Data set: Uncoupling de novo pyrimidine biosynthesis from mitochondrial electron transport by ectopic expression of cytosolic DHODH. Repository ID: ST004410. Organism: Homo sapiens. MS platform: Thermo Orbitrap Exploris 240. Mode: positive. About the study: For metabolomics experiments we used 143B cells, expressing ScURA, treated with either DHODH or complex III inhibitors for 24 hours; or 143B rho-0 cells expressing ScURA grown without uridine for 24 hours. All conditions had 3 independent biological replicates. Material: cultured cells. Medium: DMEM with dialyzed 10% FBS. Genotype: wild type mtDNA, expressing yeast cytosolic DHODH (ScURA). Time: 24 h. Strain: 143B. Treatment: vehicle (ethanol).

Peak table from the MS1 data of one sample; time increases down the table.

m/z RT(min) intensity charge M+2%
711.757 14.55 5.3e5 - -
747.830 14.55 5.1e5 - -
812.305 14.55 4.5e5 2 -
697.323 14.55 4.3e5 2 -
497.856 14.55 4.2e5 - -
728.323 14.55 4.0e5 2 -
759.323 14.55 4.0e5 2 -
435.855 14.55 3.6e5 - -
226.925 14.55 3.4e5 - -
572.820 14.55 3.2e5 - -
72.759 14.55 3.1e5 - -
613.340 14.55 2.7e5 - -
750.304 14.55 2.7e5 - -
677.313 14.55 2.6e5 - -
504.849 14.55 2.5e5 - -
834.287 14.55 2.4e5 2 -
837.718 14.55 2.0e5 - -
261.131 14.55 1.9e5 - -
730.296 14.55 1.7e5 - -
91.422 14.55 1.2e5 - -
77.205 14.55 9.4e4 - -
802.785 14.57 8.3e5 - -
656.803 14.57 6.2e5 - -
625.803 14.57 6.0e5 - -
404.887 14.57 5.7e5 - -
781.305 14.57 5.5e5 - -
527.887 14.57 5.3e5 - -
63.428 14.57 4.5e5 - -
68.728 14.57 4.5e5 - -
709.784 14.57 4.1e5 - -
817.721 14.57 4.1e5 - -
784.735 14.57 3.8e5 - -
663.848 14.57 3.6e5 - -
226.927 14.57 3.6e5 - -
718.834 14.57 3.1e5 - -
70.317 14.57 3.0e5 - -
708.313 14.57 3.0e5 2 -
793.767 14.57 3.0e5 - -
477.847 14.57 2.8e5 - -
666.322 14.57 2.7e5 - -
792.295 14.57 2.4e5 - -
885.297 14.57 2.2e5 - -
79.648 14.57 2.2e5 - -
357.909 14.57 2.1e5 - -
668.295 14.57 1.8e5 - -
73.197 14.57 1.7e5 - -
805.761 14.57 1.7e5 - -
82.090 14.57 1.7e5 - -
401.898 14.57 1.7e5 - -
815.749 14.57 1.6e5 - -
578.847 14.57 1.5e5 - -
604.322 14.57 1.5e5 - -
88.979 14.57 1.4e5 - -
95.219 14.57 1.4e5 - -
666.775 14.57 1.4e5 - -
226.904 14.57 1.3e5 - -
251.944 14.57 1.0e5 - -
749.803 14.59 1.1e6 - -
64.016 14.59 1.1e6 - -
826.740 14.59 7.0e5 - -
605.793 14.59 6.5e5 - -
895.785 14.59 6.2e5 - -
729.794 14.59 6.1e5 - -
358.918 14.59 5.8e5 - -
813.776 14.59 4.8e5 - -
686.331 14.59 3.9e5 2 -
488.869 14.59 3.7e5 - -
590.857 14.59 3.5e5 - -
624.331 14.59 2.8e5 2 -
865.287 14.59 2.1e5 2 -
689.775 14.59 1.8e5 - -
247.227 14.59 1.7e5 - -
382.905 14.59 1.3e5 - -
111.712 14.59 1.1e5 - -
274.901 14.60 6.9e5 - -
559.856 14.60 5.2e5 - -
170.950 14.60 4.9e5 - -
106.972 14.60 4.4e5 - -
317.916 14.60 3.9e5 - -
717.332 14.60 3.9e5 - -
862.812 14.60 3.8e5 - -
831.812 14.60 3.2e5 - -
770.814 14.60 3.1e5 - -
719.304 14.60 2.6e5 - -
675.341 14.60 2.3e5 2 -
582.340 14.60 2.1e5 - -
186.956 14.60 2.0e5 - -
761.296 14.60 1.9e5 2 -
822.742 14.60 1.9e5 - -
845.778 14.60 1.5e5 - -
696.851 14.60 1.4e5 - -
540.348 14.60 1.4e5 - -
606.294 14.60 1.1e5 - -
212.033 14.62 3.8e5 - -
593.807 14.62 3.1e5 - -
142.967 14.62 1.5e5 - -
298.922 14.62 1.1e5 - -
234.925 14.63 7.0e5 - -
621.857 14.63 2.4e5 - -
792.796 14.63 1.7e5 - -
274.927 14.63 1.6e5 - -
166.975 14.63 1.4e5 - -
234.903 14.63 1.3e5 - -
202.921 14.63 1.2e5 - -
234.911 14.65 6.7e5 - -
360.897 14.65 2.1e5 - -
735.808 14.65 1.8e5 - -
128.933 14.65 1.6e5 - -
476.828 14.65 1.0e5 - -
304.891 14.66 1.7e5 - -
788.790 14.66 1.5e5 - -
861.781 14.66 1.2e5 - -
662.816 14.68 2.3e5 - -
631.816 14.68 1.9e5 - -
715.799 14.68 1.3e5 - -
432.838 14.68 1.3e5 - -
268.893 14.68 1.0e5 - -
808.799 14.69 1.8e5 - -
673.807 14.69 1.8e5 - -
693.816 14.69 1.7e5 - -
589.825 14.69 1.6e5 - -
642.810 14.69 1.0e5 - -
640.834 14.69 8.6e4 - -
850.791 14.69 8.6e4 - -
568.784 14.71 8.0e5 - -
630.785 14.71 5.2e5 - -
692.785 14.71 4.3e5 - -
732.804 14.71 3.3e5 - -
754.786 14.71 2.8e5 - -
704.807 14.71 2.7e5 - -
674.749 14.71 2.6e5 - -
777.798 14.71 2.3e5 - -
651.825 14.71 1.8e5 - -
766.808 14.71 1.7e5 - -
609.834 14.71 1.3e5 - -
118.086 14.71 1.2e5 - -
743.795 14.71 1.1e5 - -
420.854 14.71 9.6e4 - -
504.810 14.71 8.4e4 - -
758.731 14.71 6.4e4 - -
712.794 14.71 6.3e4 - -
502.813 14.72 9.6e5 - -
524.821 14.72 6.8e5 - -
542.857 14.72 5.8e5 - -
608.803 14.72 5.1e5 - -
648.822 14.72 5.0e5 - -
546.803 14.72 4.5e5 - -
608.778 14.72 4.0e5 - -
714.768 14.72 3.0e5 - -
652.767 14.72 2.9e5 - -
436.841 14.72 2.8e5 - -
816.786 14.72 2.4e5 - -
710.822 14.72 1.7e5 - -
626.840 14.72 1.6e5 - -
736.750 14.72 1.4e5 - -
798.751 14.72 1.2e5 - -
819.790 14.72 1.0e5 - -
796.776 14.72 1.0e5 - -
820.733 14.72 1.0e5 - -
336.275 14.72 1.0e5 - -
226.910 14.72 9.6e4 - -
714.742 14.72 9.4e4 - -
418.847 14.72 6.2e4 - -
502.839 14.74 8.8e5 1 -
176.971 14.74 8.2e5 - -
480.857 14.74 7.1e5 - -
586.821 14.74 5.8e5 - -
564.839 14.74 5.4e5 - -
670.804 14.74 5.1e5 - -
330.877 14.74 3.9e5 - -
776.768 14.74 1.6e5 - -
701.804 14.74 1.2e5 - -
838.768 14.74 1.2e5 - -
785.786 14.74 8.6e4 - -
597.812 14.74 6.6e4 - -
268.902 14.76 1.0e6 - -
224.912 14.76 9.9e5 - -
162.899 14.76 6.3e5 - -
396.874 14.76 3.8e5 - -
374.867 14.76 2.7e5 - -
748.777 14.76 1.4e5 - -
624.751 14.76 1.3e5 - -
228.007 14.76 1.1e5 - -
668.741 14.76 1.1e5 - -
730.742 14.76 9.5e4 - -
386.837 14.76 8.8e4 - -
470.819 14.76 8.6e4 - -
408.819 14.76 8.3e4 - -
452.815 14.76 7.5e4 - -
478.794 14.77 8.5e5 - -
312.892 14.77 4.4e5 - -
518.787 14.77 3.7e5 - -
584.759 14.77 3.5e5 - -
664.796 14.77 3.0e5 - -
540.795 14.77 2.5e5 - -
602.795 14.77 2.4e5 - -
686.778 14.77 2.3e5 - -
562.777 14.77 1.8e5 - -
414.820 14.77 1.7e5 - -
646.759 14.77 1.7e5 - -
708.759 14.77 1.3e5 - -
832.760 14.77 1.3e5 - -
480.792 14.77 1.3e5 - -
770.759 14.77 1.2e5 - -
662.733 14.77 1.0e5 - -
726.794 14.77 9.6e4 - -
854.741 14.77 9.0e4 - -
458.811 14.77 6.6e4 - -
426.856 14.77 6.5e4 - -
434.830 14.79 5.7e5 - -
456.812 14.79 5.2e5 - -
558.831 14.79 4.2e5 - -
496.831 14.79 3.4e5 - -
518.813 14.79 3.2e5 - -
284.876 14.79 3.1e5 - -
302.855 14.79 2.0e5 - -
624.777 14.79 2.0e5 - -
342.847 14.79 1.3e5 - -
640.751 14.79 1.1e5 - -
122.945 14.79 9.4e4 - -
436.828 14.79 8.7e4 - -
684.715 14.79 6.8e4 - -
350.848 14.80 1.1e6 1 17
171.113 14.80 8.9e5 - -
428.796 14.80 5.5e5 - -
580.813 14.80 3.2e5 - -
328.866 14.80 2.7e5 - -
412.848 14.80 2.2e5 - -
534.761 14.80 2.1e5 - -
618.769 14.80 1.8e5 - -
600.733 14.80 1.8e5 - -
556.769 14.80 1.7e5 - -
702.751 14.80 1.7e5 - -
680.769 14.80 1.6e5 - -
578.751 14.80 1.5e5 - -
144.931 14.80 1.4e5 - -
724.734 14.80 1.1e5 - -
764.752 14.80 1.1e5 - -
346.851 14.80 1.1e5 - -
228.910 14.80 1.0e5 - -
240.144 14.80 8.1e4 - -
786.734 14.80 7.8e4 - -
251.054 14.80 6.7e4 - -
706.697 14.80 6.6e4 - -
388.804 14.82 8.8e5 - -
258.891 14.82 5.8e5 - -
80.954 14.82 5.0e5 - -
494.768 14.82 4.5e5 - -
512.805 14.82 2.7e5 - -
472.786 14.82 2.6e5 - -
574.805 14.82 2.6e5 - -
240.886 14.82 2.2e5 - -
596.787 14.82 2.2e5 - -
534.787 14.82 1.9e5 - -
428.822 14.82 1.7e5 - -
318.829 14.82 1.6e5 - -
430.794 14.82 1.4e5 - -
616.706 14.82 9.9e4 - -
656.725 14.82 9.5e4 - -
244.884 14.82 7.3e4 - -
364.855 14.82 7.1e4 - -
594.725 14.82 6.8e4 - -
678.707 14.82 6.7e4 - -
450.804 14.83 3.1e5 - -
390.802 14.83 1.9e5 - -
488.760 14.83 1.8e5 - -
368.820 14.83 1.5e5 - -
496.766 14.83 1.1e5 - -
696.743 14.83 1.1e5 - -
572.743 14.83 1.1e5 - -
550.735 14.83 9.9e4 - -
718.725 14.83 9.4e4 - -
780.726 14.83 7.5e4 - -
366.822 14.85 5.9e5 - -
510.742 14.85 2.7e5 - -
550.761 14.85 1.3e5 - -
406.776 14.85 1.2e5 - -
634.743 14.85 1.0e5 - -
452.802 14.85 9.4e4 - -
238.907 14.85 7.6e4 - -
512.740 14.85 7.4e4 - -
446.768 14.85 7.4e4 - -
286.836 14.85 6.5e4 - -
490.758 14.85 6.4e4 - -
382.796 14.86 3.6e5 - -
404.778 14.86 3.6e5 - -
444.770 14.86 2.9e5 - -
296.847 14.86 2.8e5 - -
344.840 14.86 1.7e5 - -
590.779 14.86 1.6e5 - -
528.779 14.86 1.4e5 - -
734.699 14.86 8.0e4 - -
650.717 14.86 8.0e4 - -
468.776 14.86 7.4e4 - -
96.928 14.88 7.2e5 - -
338.806 14.88 6.1e5 - -
218.866 14.88 2.7e5 - -
466.778 14.88 1.8e5 - -
160.898 14.88 1.8e5 - -
340.804 14.88 1.8e5 - -
612.761 14.88 1.7e5 - -
420.752 14.88 1.3e5 - -
628.735 14.88 1.2e5 - -
160.906 14.88 1.1e5 - -
164.898 14.88 9.2e4 - -
482.752 14.88 9.2e4 - -
504.734 14.88 9.1e4 - -
360.814 14.88 8.9e4 - -
260.858 14.88 8.6e4 - -
528.714 14.88 7.0e4 - -
298.814 14.90 9.6e5 1 29
250.051 14.90 8.1e5 - -
332.162 14.90 2.9e5 - -
243.981 14.90 1.6e5 - -
277.095 14.90 1.6e5 - -
354.780 14.90 1.4e5 - -
314.788 14.90 1.4e5 - -
526.716 14.90 1.3e5 - -
398.770 14.90 1.3e5 - -
444.796 14.90 1.2e5 - -
312.821 14.90 1.2e5 - -
384.794 14.90 1.1e5 - -
544.753 14.90 7.9e4 - -
138.919 14.90 7.4e4 - -
236.909 14.91 6.9e5 - -
274.865 14.91 3.7e5 - -
232.842 14.91 1.8e5 - -
460.744 14.91 1.1e5 - -
334.803 14.91 9.9e4 - -
290.839 14.91 9.3e4 - -
606.753 14.91 9.0e4 - -
180.871 14.91 8.1e4 - -
542.690 14.91 7.2e4 - -
232.040 14.93 1.1e5 - -
712.717 14.93 7.4e4 - -
644.709 14.93 6.6e4 - -
252.883 14.94 2.8e5 - -
333.166 14.96 6.5e4 - -
214.927 14.97 2.1e5 - -
540.795 15.08 8.4e4 - -
486.794 15.08 6.4e4 - -
602.796 15.10 6.6e4 - -
358.821 15.11 7.1e4 - -
518.787 15.13 8.9e4 - -
584.759 15.13 7.6e4 - -
502.839 15.15 1.2e5 - -
542.857 15.15 7.8e4 - -
396.849 15.16 4.6e5 - -
586.822 15.16 9.8e4 - -
648.822 15.16 7.0e4 - -
356.856 15.18 6.4e5 1 7
418.857 15.18 1.7e5 - -
440.839 15.18 1.4e5 - -
502.813 15.18 1.4e5 - -
670.804 15.18 1.0e5 - -
480.857 15.18 8.0e4 - -
608.803 15.18 6.9e4 - -
564.839 15.21 7.5e4 - -
732.804 15.22 6.3e4 - -
343.647 15.24 7.4e4 - -
448.812 15.24 6.9e4 - -
168.946 15.27 7.8e5 - -
343.145 15.29 2.7e5 - -
524.821 15.29 1.0e5 - -
223.118 15.30 1.4e5 - -
560.810 15.30 1.0e5 - -
530.829 15.30 9.5e4 - -
578.847 15.30 6.8e4 - -
666.775 15.30 6.2e4 - -
684.811 15.32 9.1e4 - -
538.828 15.34 1.2e5 - -
432.838 15.34 7.5e4 - -
326.874 15.35 3.6e5 - -
392.845 15.35 2.2e5 - -
454.846 15.35 1.5e5 - -
516.846 15.37 1.3e5 - -
432.864 15.37 9.8e4 - -
476.828 15.37 8.7e4 - -
622.811 15.37 7.6e4 - -
494.864 15.37 7.2e4 - -
644.793 15.37 6.5e4 - -
380.875 15.40 6.9e5 - -
318.900 15.40 4.8e5 - -
446.847 15.40 4.7e5 - -
402.883 15.40 3.4e5 - -
424.865 15.40 3.3e5 - -
462.821 15.40 3.2e5 - -
208.939 15.40 2.5e5 - -
486.839 15.40 2.3e5 - -
552.811 15.40 2.0e5 - -
486.865 15.40 2.0e5 - -
568.785 15.40 1.7e5 - -
570.847 15.40 1.6e5 - -
252.928 15.40 1.6e5 - -
508.847 15.40 1.5e5 - -
464.883 15.40 1.3e5 - -
632.848 15.40 1.2e5 - -
296.918 15.40 1.1e5 - -
358.893 15.40 1.1e5 - -
314.903 15.40 1.0e5 - -
